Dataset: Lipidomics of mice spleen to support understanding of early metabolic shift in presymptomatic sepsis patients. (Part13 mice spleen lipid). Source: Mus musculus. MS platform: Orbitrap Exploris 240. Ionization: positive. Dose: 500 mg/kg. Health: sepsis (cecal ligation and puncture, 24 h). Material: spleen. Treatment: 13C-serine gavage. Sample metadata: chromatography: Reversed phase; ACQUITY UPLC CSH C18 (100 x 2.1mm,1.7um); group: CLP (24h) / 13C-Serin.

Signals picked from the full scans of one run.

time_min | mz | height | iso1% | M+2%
4.14 | 746.260 | 1.7e5 | - | -
4.15 | 503.107 | 7.3e5 | 40 | 28
4.15 | 299.062 | 6.7e5 | 17 | 13
4.15 | 598.148 | 5.6e5 | 47 | 47
4.15 | 617.153 | 5.0e5 | 40 | 29
4.15 | 593.158 | 3.6e5 | 60 | -
4.15 | 482.405 | 2.6e5 | 28 | -
4.15 | 739.885 | 2.4e5 | 67 | -
4.15 | 536.165 | 2.3e5 | - | -
4.15 | 209.102 | 2.2e5 | - | -
4.15 | 593.442 | 1.9e5 | - | -
4.15 | 540.447 | 1.7e5 | - | -
4.15 | 760.463 | 1.6e5 | - | -
4.15 | 601.179 | 1.6e5 | - | -
4.16 | 202.078 | 1.7e6 | 10 | -
4.16 | 638.271 | 7.6e5 | 53 | 36
4.16 | 203.086 | 3.7e5 | - | -
4.16 | 656.226 | 2.8e5 | - | -
4.16 | 388.254 | 2.3e5 | - | -
4.16 | 555.176 | 1.7e5 | - | -
4.16 | 804.489 | 1.7e5 | - | -
4.17 | 1006.768 | 7.9e5 | 62 | 18
4.17 | 368.425 | 3.4e5 | - | -
4.17 | 336.260 | 3.1e5 | 60 | -
4.18 | 822.147 | 6.4e5 | 81 | 60
4.18 | 934.640 | 5.5e5 | 55 | 30
4.20 | 642.211 | 9.2e5 | 58 | 40
4.20 | 955.569 | 3.2e5 | 70 | -
4.22 | 862.560 | 2.0e5 | 56 | -
4.24 | 852.230 | 2.7e5 | 83 | 67
4.26 | 730.245 | 4.9e5 | 70 | -
4.26 | 758.276 | 2.8e5 | 63 | 43
4.26 | 685.186 | 2.2e5 | - | -
4.26 | 686.185 | 1.7e5 | 65 | -
4.27 | 812.544 | 1.2e6 | 50 | 14
4.27 | 795.517 | 3.1e5 | 42 | 11
4.28 | 817.499 | 1.8e5 | 54 | -
4.29 | 538.181 | 7.4e5 | 46 | 34
4.29 | 429.089 | 2.1e5 | - | -
4.33 | 886.559 | 3.5e5 | 51 | 19
4.33 | 598.148 | 2.2e5 | 55 | 47
4.34 | 856.512 | 3.7e5 | 54 | 21
4.34 | 862.560 | 1.9e5 | 50 | -
4.35 | 726.531 | 1.8e6 | 50 | 12
4.35 | 670.468 | 1.2e6 | 50 | 13
4.35 | 698.499 | 4.2e5 | 58 | -
4.35 | 712.516 | 2.5e5 | 50 | -
4.36 | 822.147 | 8.3e5 | 78 | 67
4.36 | 727.143 | 4.7e5 | 73 | -
4.36 | 714.250 | 3.0e5 | 61 | 52
4.36 | 838.559 | 2.6e5 | 68 | 21
4.36 | 850.179 | 2.2e5 | 70 | 54
4.39 | 783.110 | 9.0e5 | 69 | 57
4.39 | 804.227 | 7.0e5 | 73 | 57
4.39 | 818.241 | 3.6e5 | 66 | 58
4.39 | 223.064 | 2.6e5 | - | -
4.39 | 767.135 | 1.9e5 | 65 | 55
4.40 | 503.887 | 8.8e5 | 53 | -
4.40 | 1006.768 | 2.9e5 | 59 | 22
4.40 | 729.142 | 2.9e5 | - | -
4.40 | 808.223 | 2.5e5 | - | -
4.40 | 853.231 | 1.8e5 | - | -
4.42 | 788.544 | 9.6e5 | 49 | 11
4.42 | 667.176 | 5.1e5 | 67 | 52
4.42 | 780.191 | 3.8e5 | 73 | 66
4.42 | 337.274 | 2.0e5 | - | -
4.43 | 771.517 | 3.4e5 | 49 | -
4.43 | 496.473 | 3.1e5 | 36 | -
4.43 | 758.276 | 2.1e5 | 69 | 54
4.43 | 793.499 | 1.7e5 | 52 | -
4.45 | 239.095 | 2.5e5 | 23 | -
4.45 | 536.168 | 1.7e5 | - | -
4.46 | 445.120 | 1.7e6 | 37 | 23
4.46 | 580.228 | 6.1e5 | 51 | 34
4.46 | 355.070 | 4.8e5 | 28 | -
4.46 | 972.163 | 3.7e5 | 84 | 76
4.46 | 221.084 | 2.4e5 | - | -
4.46 | 535.170 | 2.3e5 | - | -
4.46 | 573.126 | 1.9e5 | 47 | 53
4.48 | 422.399 | 1.5e6 | 31 | 8
4.50 | 843.602 | 9.8e5 | 54 | 16
4.50 | 857.615 | 7.7e5 | 59 | 17
4.50 | 842.579 | 3.6e5 | - | -
4.50 | 806.507 | 2.1e5 | 57 | -
4.50 | 828.565 | 2.1e5 | - | -
4.50 | 219.174 | 1.6e5 | - | -
4.54 | 412.306 | 2.1e5 | - | -
4.54 | 714.250 | 1.9e5 | 48 | 42
4.54 | 304.300 | 1.9e5 | - | -
4.55 | 823.604 | 4.7e5 | 56 | 17
4.55 | 412.807 | 1.9e5 | - | -
4.56 | 640.195 | 1.6e6 | 53 | 40
4.56 | 596.138 | 1.4e6 | - | -
4.56 | 597.135 | 9.6e5 | 36 | 16
4.56 | 299.062 | 4.6e5 | 21 | 15
4.56 | 654.210 | 3.4e5 | 48 | 34
4.56 | 283.175 | 1.7e5 | - | -
4.56 | 633.093 | 1.7e5 | 49 | -
4.57 | 862.560 | 3.2e5 | 57 | -
4.58 | 832.511 | 3.0e5 | - | -
4.59 | 554.174 | 1.7e5 | - | -
4.60 | 658.439 | 4.2e5 | 45 | -
4.62 | 490.232 | 1.7e5 | 47 | -
4.64 | 743.174 | 2.2e5 | 69 | 58
4.65 | 806.242 | 2.0e5 | 69 | 66
4.67 | 888.575 | 4.9e5 | - | -
4.67 | 900.560 | 1.9e5 | - | -
4.70 | 580.228 | 2.5e5 | - | -
4.74 | 801.158 | 1.8e6 | 51 | -
4.74 | 822.278 | 1.7e6 | - | -
4.74 | 227.449 | 8.9e5 | - | -
4.76 | 791.249 | 1.9e6 | 67 | -
4.76 | 817.259 | 1.8e6 | - | -
4.76 | 519.139 | 1.7e6 | - | -
4.76 | 223.064 | 1.7e6 | - | -
4.76 | 268.978 | 1.6e6 | - | -
4.76 | 429.089 | 1.4e6 | - | -
4.76 | 297.083 | 1.1e6 | - | -
4.76 | 227.452 | 9.8e5 | - | -
4.77 | 285.010 | 1.3e6 | - | -
4.77 | 503.107 | 1.3e6 | - | -
4.77 | 225.043 | 1.0e6 | - | -
4.78 | 389.112 | 1.4e6 | - | -
4.78 | 761.211 | 8.6e5 | - | -
4.81 | 698.499 | 1.7e6 | 62 | -
4.81 | 712.515 | 1.1e6 | - | -
4.82 | 703.214 | 8.3e5 | - | -
4.82 | 628.195 | 5.8e5 | 45 | 34
4.83 | 838.559 | 1.2e6 | 57 | -
4.83 | 704.212 | 6.1e5 | - | -
4.83 | 828.553 | 3.5e5 | - | -
4.84 | 912.197 | 2.9e5 | - | -
4.85 | 388.254 | 2.2e5 | - | -
4.86 | 751.620 | 1.8e6 | 48 | 15
4.86 | 376.313 | 1.1e6 | 52 | -
4.86 | 573.127 | 2.1e5 | - | -
4.89 | 608.465 | 2.2e5 | - | -
4.93 | 790.211 | 1.9e6 | 73 | 61
4.93 | 745.154 | 1.1e6 | 62 | 57
4.93 | 783.110 | 7.9e5 | 78 | 68
4.93 | 804.227 | 3.4e5 | - | -
4.93 | 818.240 | 2.1e5 | - | -
4.93 | 682.526 | 1.9e5 | 45 | -
4.93 | 875.652 | 1.6e5 | - | -
4.94 | 864.574 | 4.9e5 | 54 | 18
4.94 | 805.226 | 3.2e5 | 68 | 27
4.94 | 738.587 | 2.7e5 | - | -
4.94 | 819.243 | 1.9e5 | - | -
4.94 | 684.540 | 1.7e5 | - | -
4.95 | 836.199 | 1.4e6 | 72 | 63
4.95 | 696.483 | 3.9e5 | 40 | -
4.95 | 740.603 | 3.5e5 | 49 | -
4.96 | 752.546 | 4.4e5 | 55 | -
4.97 | 645.476 | 7.1e5 | 84 | -
4.98 | 430.653 | 3.0e5 | 77 | -
4.99 | 596.223 | 2.2e5 | - | -
5.01 | 519.139 | 1.0e6 | 48 | 28
5.01 | 503.107 | 5.0e5 | 50 | 30
5.01 | 624.255 | 1.8e5 | 54 | 33
5.04 | 878.570 | 1.4e6 | 55 | 21
5.05 | 818.241 | 2.1e5 | - | -
5.10 | 675.544 | 2.2e5 | 48 | -
5.10 | 822.147 | 2.1e5 | 74 | 60
5.11 | 429.373 | 8.4e5 | 42 | 9
5.11 | 469.365 | 4.6e5 | 47 | 9
5.11 | 566.213 | 3.5e5 | 50 | 37
5.11 | 448.391 | 2.7e5 | 33 | -
5.11 | 972.164 | 2.6e5 | 91 | 80
5.12 | 840.575 | 5.2e5 | 53 | 19
5.14 | 814.559 | 6.4e5 | 47 | 16
5.14 | 797.533 | 1.7e5 | 48 | -
5.16 | 535.170 | 5.7e5 | 54 | 34
5.16 | 552.197 | 3.1e5 | 48 | 24
5.16 | 684.455 | 2.3e5 | 56 | -
5.17 | 778.538 | 4.5e5 | 56 | -
5.17 | 900.560 | 2.6e5 | 56 | 27
5.18 | 926.249 | 3.9e5 | 84 | 81
5.18 | 788.544 | 1.8e5 | 48 | -
5.20 | 672.454 | 2.1e5 | 47 | -
5.23 | 678.507 | 2.7e5 | 47 | -
5.23 | 650.470 | 1.8e5 | 50 | -
5.25 | 714.215 | 2.5e5 | 70 | 46
5.25 | 707.112 | 1.7e5 | 70 | 48
5.26 | 669.155 | 8.6e5 | 60 | 49
5.26 | 1036.254 | 3.4e5 | 92 | -
5.26 | 1026.226 | 2.7e5 | - | -
5.26 | 1028.224 | 2.5e5 | 67 | -
5.27 | 780.553 | 4.5e5 | 47 | 17
5.28 | 788.196 | 2.1e5 | - | -
5.29 | 783.110 | 1.8e6 | 71 | 64
5.29 | 767.135 | 1.5e6 | 68 | 61
5.29 | 674.166 | 2.1e5 | 40 | -
5.29 | 776.196 | 1.9e5 | 76 | -
5.29 | 1007.300 | 1.8e5 | 75 | 74
5.29 | 789.197 | 1.7e5 | - | -
5.30 | 818.241 | 1.0e6 | 73 | 57
5.30 | 745.154 | 3.6e5 | 63 | 57
5.30 | 673.167 | 2.4e5 | - | -
5.32 | 701.559 | 1.4e6 | 48 | 13
5.33 | 462.147 | 1.6e6 | 42 | 25
5.33 | 612.200 | 1.2e6 | 62 | 42
5.33 | 445.120 | 1.1e6 | 36 | 26
5.33 | 795.514 | 1.9e5 | 54 | -
5.34 | 790.559 | 9.4e5 | 45 | 15
5.34 | 773.533 | 4.0e5 | 41 | -
5.36 | 808.512 | 1.8e6 | 54 | 21
5.36 | 804.554 | 1.5e6 | 49 | 16
5.38 | 876.551 | 1.9e5 | 56 | -
5.39 | 426.431 | 4.1e5 | 31 | -
5.39 | 540.447 | 1.6e5 | - | -
5.40 | 927.251 | 2.6e5 | 84 | -
5.40 | 424.363 | 1.7e5 | - | -
5.41 | 355.070 | 7.9e5 | 37 | 24
5.41 | 726.304 | 6.4e5 | 50 | 37
5.41 | 671.183 | 4.7e5 | 64 | -
5.41 | 968.260 | 3.9e5 | 97 | 108
5.41 | 697.253 | 3.2e5 | - | -
5.41 | 954.242 | 2.8e5 | 67 | 46
5.41 | 554.175 | 2.7e5 | 49 | 37
5.41 | 926.250 | 2.6e5 | - | -
5.41 | 656.423 | 2.5e5 | - | -
5.41 | 610.184 | 1.7e5 | 51 | -
5.41 | 895.336 | 1.7e5 | - | -
5.41 | 933.127 | 1.6e5 | 81 | 80
5.42 | 684.454 | 1.2e6 | 59 | 13
5.42 | 704.522 | 7.7e5 | 48 | 15
5.42 | 712.292 | 7.4e5 | 61 | 43
5.42 | 691.172 | 5.8e5 | 49 | 53
5.42 | 940.229 | 4.8e5 | 82 | 69
5.42 | 611.364 | 4.7e5 | 47 | -
5.42 | 282.905 | 3.3e5 | - | -
5.42 | 577.126 | 2.9e5 | 56 | -
5.42 | 711.269 | 2.4e5 | - | -
5.42 | 214.918 | 2.2e5 | - | -
5.42 | 705.029 | 2.2e5 | - | -
5.44 | 202.078 | 1.8e6 | 13 | -
5.44 | 203.086 | 3.4e5 | - | -
5.44 | 438.379 | 2.2e5 | - | -
5.44 | 804.265 | 1.8e5 | 76 | 55
5.45 | 716.229 | 9.0e5 | 66 | 47
5.45 | 728.523 | 4.0e5 | 51 | -
5.46 | 744.261 | 2.2e5 | - | -
5.46 | 476.306 | 1.7e5 | - | -
5.48 | 880.584 | 4.3e5 | 50 | 18
5.50 | 837.620 | 3.8e5 | 64 | 25
5.50 | 419.314 | 1.9e5 | 58 | -
5.52 | 876.560 | 1.9e6 | 49 | 15
5.52 | 834.528 | 1.0e6 | 57 | 22
5.52 | 859.533 | 4.9e5 | 50 | 17
5.52 | 599.503 | 3.1e5 | 46 | -
5.52 | 881.515 | 2.9e5 | 49 | 18
5.52 | 897.481 | 1.9e5 | 49 | -
5.54 | 754.538 | 1.9e6 | 47 | 14
5.54 | 745.154 | 3.5e5 | 65 | 57
5.55 | 818.241 | 8.9e5 | 73 | 62
5.55 | 804.226 | 8.7e5 | 77 | 60
5.55 | 767.135 | 5.5e5 | 70 | 56
5.56 | 517.903 | 1.0e6 | 78 | -
5.56 | 783.110 | 5.5e5 | 76 | 69
5.57 | 1034.797 | 3.1e5 | 59 | 22
5.61 | 736.542 | 2.6e5 | - | -
5.61 | 924.269 | 2.2e5 | - | -
5.61 | 925.271 | 2.1e5 | - | -
5.61 | 998.290 | 1.9e5 | 87 | -
5.62 | 788.269 | 3.0e5 | 68 | 58
5.62 | 927.253 | 1.7e5 | 76 | 49
5.66 | 940.228 | 1.4e6 | 78 | 68
5.66 | 640.232 | 1.8e5 | - | -
5.68 | 612.200 | 1.5e6 | 56 | 48
5.68 | 968.260 | 9.7e5 | 91 | 81
5.68 | 954.244 | 3.6e5 | 94 | 77
5.68 | 934.128 | 1.9e5 | - | -
5.68 | 877.161 | 1.9e5 | 73 | 85
5.68 | 935.125 | 1.9e5 | 59 | 34
5.68 | 917.146 | 1.9e5 | - | -
5.69 | 902.575 | 1.8e6 | 57 | 19
5.69 | 625.520 | 2.1e5 | 55 | -
5.69 | 923.498 | 1.9e5 | 55 | -
5.70 | 698.499 | 9.4e5 | 48 | 13
5.70 | 907.531 | 2.7e5 | 57 | -
5.70 | 740.546 | 2.1e5 | 61 | -
5.71 | 754.564 | 1.5e6 | 49 | 14
5.71 | 726.531 | 4.3e5 | 47 | -
5.71 | 885.549 | 3.9e5 | 49 | 20
5.71 | 814.530 | 1.8e5 | - | -
5.72 | 762.507 | 7.6e5 | 48 | 17
5.72 | 852.553 | 3.6e5 | 65 | -
5.72 | 236.168 | 1.9e5 | - | -
5.72 | 840.574 | 1.7e5 | 69 | -
5.72 | 258.098 | 1.7e5 | - | -
5.73 | 714.214 | 7.9e5 | - | -
5.73 | 787.523 | 3.6e5 | 36 | -
5.73 | 832.294 | 1.8e5 | 73 | 50
5.74 | 812.523 | 1.2e6 | 57 | -
5.74 | 716.212 | 3.7e5 | 46 | -
5.74 | 806.496 | 1.8e5 | - | -
5.74 | 752.521 | 1.6e5 | - | -
5.77 | 864.232 | 6.6e5 | 70 | 65
5.77 | 715.215 | 4.4e5 | - | -
5.77 | 802.163 | 2.0e5 | 71 | 51
5.77 | 857.128 | 1.7e5 | 51 | 63
5.78 | 801.161 | 2.3e5 | - | -
5.81 | 804.552 | 3.3e5 | 60 | -
5.82 | 968.260 | 1.9e6 | 93 | 78
5.82 | 940.228 | 1.5e6 | 89 | 73
5.82 | 914.544 | 2.4e5 | 60 | 33
5.83 | 954.244 | 5.5e5 | 84 | 79
5.83 | 919.149 | 2.7e5 | 46 | 30
5.83 | 788.269 | 1.9e5 | - | -
5.84 | 933.126 | 3.8e5 | 87 | 81
5.84 | 917.145 | 2.4e5 | 84 | -
5.84 | 858.482 | 1.9e5 | 69 | 30
5.85 | 689.559 | 1.0e6 | 43 | 10
5.85 | 957.245 | 2.5e5 | 51 | -
5.85 | 648.146 | 1.8e5 | - | -
5.85 | 445.367 | 1.7e5 | - | -
5.86 | 371.101 | 1.7e6 | 32 | 19
5.86 | 668.263 | 2.6e5 | 60 | -
5.88 | 654.247 | 1.5e6 | 55 | 43
5.88 | 445.120 | 6.2e5 | 44 | 27
5.88 | 355.070 | 3.0e5 | 27 | -
5.88 | 732.579 | 2.4e5 | 45 | -
5.88 | 525.046 | 2.0e5 | 95 | -
5.88 | 787.064 | 1.9e5 | 80 | -
5.89 | 857.589 | 5.5e5 | 38 | -
5.89 | 647.144 | 2.9e5 | - | -
5.89 | 878.575 | 2.7e5 | 55 | -
5.90 | 810.528 | 1.0e6 | 48 | -
5.92 | 368.389 | 1.8e5 | - | -
5.93 | 517.902 | 3.7e5 | 76 | -
5.93 | 792.553 | 3.0e5 | 60 | 15
5.94 | 760.512 | 4.6e5 | 46 | -
5.96 | 804.226 | 4.2e5 | 77 | 55
5.96 | 818.239 | 2.7e5 | 76 | 66
5.97 | 790.212 | 8.4e5 | 76 | 60
5.97 | 783.110 | 3.3e5 | 79 | 61
5.97 | 672.240 | 2.5e5 | - | -
5.97 | 745.154 | 1.9e5 | 69 | 52
5.99 | 593.158 | 1.7e6 | 56 | 39
5.99 | 692.523 | 1.9e5 | 40 | -
6.03 | 972.164 | 1.6e5 | 97 | 107
6.06 | 748.311 | 1.7e5 | - | -
6.07 | 828.552 | 9.5e5 | 39 | -
6.07 | 890.522 | 2.5e5 | 55 | -
6.08 | 686.186 | 1.6e6 | - | -
6.08 | 595.136 | 1.4e6 | - | -
6.08 | 687.185 | 1.3e6 | 50 | -
6.08 | 856.585 | 1.2e6 | - | -
6.08 | 730.244 | 4.1e5 | 61 | 56
6.08 | 283.175 | 2.1e5 | - | -
6.09 | 596.137 | 9.2e5 | 50 | -
6.09 | 723.142 | 6.5e5 | - | -
6.09 | 724.143 | 5.2e5 | - | -
6.09 | 628.194 | 4.6e5 | - | -
6.14 | 212.566 | 1.1e6 | - | -
6.14 | 446.121 | 7.7e5 | - | -
6.14 | 297.083 | 5.8e5 | - | -
6.15 | 371.101 | 1.5e6 | - | -
6.15 | 225.043 | 9.9e5 | - | -
6.15 | 858.200 | 7.2e5 | - | -
6.15 | 300.145 | 6.3e5 | - | -
6.16 | 891.278 | 1.7e6 | - | -
6.16 | 853.356 | 1.6e6 | - | -
6.16 | 285.010 | 1.3e6 | - | -
6.16 | 445.120 | 1.1e6 | - | -
6.16 | 738.507 | 9.5e5 | - | -
6.16 | 212.816 | 9.2e5 | - | -
6.16 | 835.229 | 7.6e5 | - | -
6.16 | 308.026 | 7.3e5 | - | -
6.16 | 213.065 | 6.5e5 | - | -
6.16 | 901.261 | 5.5e5 | - | -
6.16 | 913.198 | 5.4e5 | - | -
6.17 | 865.268 | 1.6e6 | 78 | 46
6.17 | 832.585 | 1.6e6 | 66 | -
6.17 | 268.978 | 1.3e6 | - | -
6.17 | 212.810 | 7.6e5 | - | -
6.17 | 227.451 | 7.5e5 | - | -
6.17 | 213.060 | 5.0e5 | - | -
6.18 | 864.266 | 1.8e6 | - | -
6.18 | 857.203 | 1.5e6 | - | -
6.18 | 429.089 | 7.4e5 | - | -
6.19 | 851.391 | 1.1e6 | - | -
6.19 | 372.101 | 4.5e5 | - | -
6.21 | 223.064 | 4.6e5 | - | -
6.21 | 554.175 | 3.3e5 | - | -
6.22 | 283.175 | 2.2e5 | - | -
6.24 | 564.251 | 8.0e5 | 52 | 29
6.24 | 842.590 | 4.3e5 | - | -
6.24 | 540.447 | 1.8e5 | - | -
6.25 | 818.279 | 2.4e5 | - | -
6.25 | 503.107 | 1.9e5 | - | -
6.26 | 582.473 | 1.6e6 | 36 | 11
6.26 | 751.583 | 5.1e5 | 48 | -
6.26 | 609.189 | 4.4e5 | - | -
6.26 | 610.188 | 2.9e5 | - | -
6.26 | 611.187 | 2.0e5 | - | -
6.27 | 519.139 | 7.0e5 | 41 | -
6.27 | 654.247 | 3.1e5 | 64 | 37
6.28 | 376.295 | 2.5e5 | 64 | -
6.29 | 716.230 | 3.0e5 | 66 | 43
